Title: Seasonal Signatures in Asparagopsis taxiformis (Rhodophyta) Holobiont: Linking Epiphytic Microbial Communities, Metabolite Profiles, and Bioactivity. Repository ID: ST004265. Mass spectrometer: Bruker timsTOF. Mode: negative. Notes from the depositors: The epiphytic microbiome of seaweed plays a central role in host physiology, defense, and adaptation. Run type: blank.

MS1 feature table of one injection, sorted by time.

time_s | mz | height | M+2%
647 | 357.320 | 5.4e3 | -
647 | 704.573 | 4.7e3 | -
647 | 591.338 | 4.2e3 | -
647 | 419.152 | 4.1e3 | -
647 | 732.295 | 3.7e3 | -
647 | 343.021 | 3.6e3 | -
647 | 732.331 | 3.2e3 | -
647 | 615.363 | 2.9e3 | -
647 | 443.142 | 2.8e3 | -
647 | 553.313 | 1.9e3 | -
647 | 827.589 | 1.8e3 | -
647 | 633.288 | 1.7e3 | -
647 | 569.284 | 1.7e3 | -
649 | 654.304 | 6.5e4 | 5
649 | 801.571 | 7.0e3 | 20
649 | 549.385 | 4.2e3 | -
649 | 611.385 | 3.4e3 | -
649 | 767.625 | 3.2e3 | -
649 | 359.015 | 2.9e3 | -
649 | 536.384 | 2.4e3 | -
649 | 853.520 | 2.0e3 | -
649 | 654.541 | 1.7e3 | -
649 | 540.330 | 1.7e3 | -
651 | 162.983 | 2.2e4 | -
651 | 677.450 | 7.5e3 | -
651 | 534.304 | 5.8e3 | -
651 | 639.522 | 2.8e3 | -
651 | 455.272 | 1.9e3 | -
651 | 171.139 | 1.8e3 | -
651 | 343.268 | 1.7e3 | -
652 | 736.531 | 1.7e3 | -
654 | 533.407 | 1.4e5 | 14
654 | 553.364 | 5.3e3 | -
654 | 479.306 | 4.3e3 | -
654 | 366.166 | 4.0e3 | -
654 | 397.334 | 3.2e3 | -
654 | 510.264 | 2.9e3 | -
654 | 563.469 | 2.8e3 | -
654 | 363.186 | 2.4e3 | -
654 | 742.653 | 1.8e3 | -
655 | 306.200 | 9.3e3 | -
655 | 417.341 | 7.4e3 | -
655 | 663.489 | 6.3e3 | 24
655 | 403.326 | 5.3e3 | -
655 | 182.989 | 4.8e3 | -
655 | 380.715 | 3.8e3 | -
655 | 746.348 | 3.2e3 | -
655 | 501.418 | 3.1e3 | -
655 | 555.268 | 2.8e3 | -
655 | 367.163 | 2.2e3 | -
655 | 640.292 | 2.0e3 | -
655 | 129.056 | 1.9e3 | -
655 | 172.911 | 1.8e3 | -
655 | 747.545 | 1.8e3 | -
655 | 311.118 | 1.7e3 | -
657 | 519.392 | 2.9e5 | -
657 | 473.386 | 2.4e5 | 12
657 | 449.295 | 6.5e4 | -
657 | 579.359 | 3.0e4 | 18
657 | 239.078 | 2.9e4 | 13
657 | 761.580 | 5.8e3 | -
657 | 723.456 | 4.6e3 | -
657 | 729.628 | 4.4e3 | -
657 | 696.616 | 4.2e3 | -
657 | 487.270 | 2.5e3 | -
657 | 383.176 | 2.4e3 | -
658 | 785.671 | 2.3e4 | 31
658 | 597.369 | 8.1e3 | -
658 | 547.423 | 6.2e3 | -
658 | 643.576 | 5.0e3 | -
658 | 141.017 | 4.4e3 | -
658 | 221.068 | 3.8e3 | -
658 | 299.045 | 2.9e3 | -
658 | 737.471 | 2.6e3 | -
658 | 511.261 | 2.0e3 | -
658 | 320.999 | 1.8e3 | -
658 | 699.522 | 1.8e3 | -
658 | 867.538 | 1.7e3 | -
660 | 126.905 | 1.3e5 | -
660 | 687.580 | 1.2e5 | 24
660 | 617.484 | 7.2e4 | 22
660 | 701.595 | 6.6e4 | 23
660 | 484.307 | 3.4e4 | -
660 | 831.677 | 8.5e3 | 33
660 | 657.336 | 3.3e3 | -
660 | 735.529 | 2.3e3 | -
660 | 732.593 | 2.1e3 | -
660 | 526.314 | 1.9e3 | -
660 | 671.351 | 1.7e3 | -
661 | 521.393 | 3.6e4 | -
661 | 720.297 | 8.4e3 | -
661 | 578.517 | 5.8e3 | -
661 | 704.597 | 5.7e3 | -
661 | 307.196 | 3.7e3 | -
661 | 326.271 | 3.5e3 | -
661 | 614.494 | 3.0e3 | 55
661 | 679.451 | 2.8e3 | -
661 | 845.638 | 2.3e3 | -
661 | 550.387 | 2.1e3 | -
661 | 742.621 | 2.1e3 | -
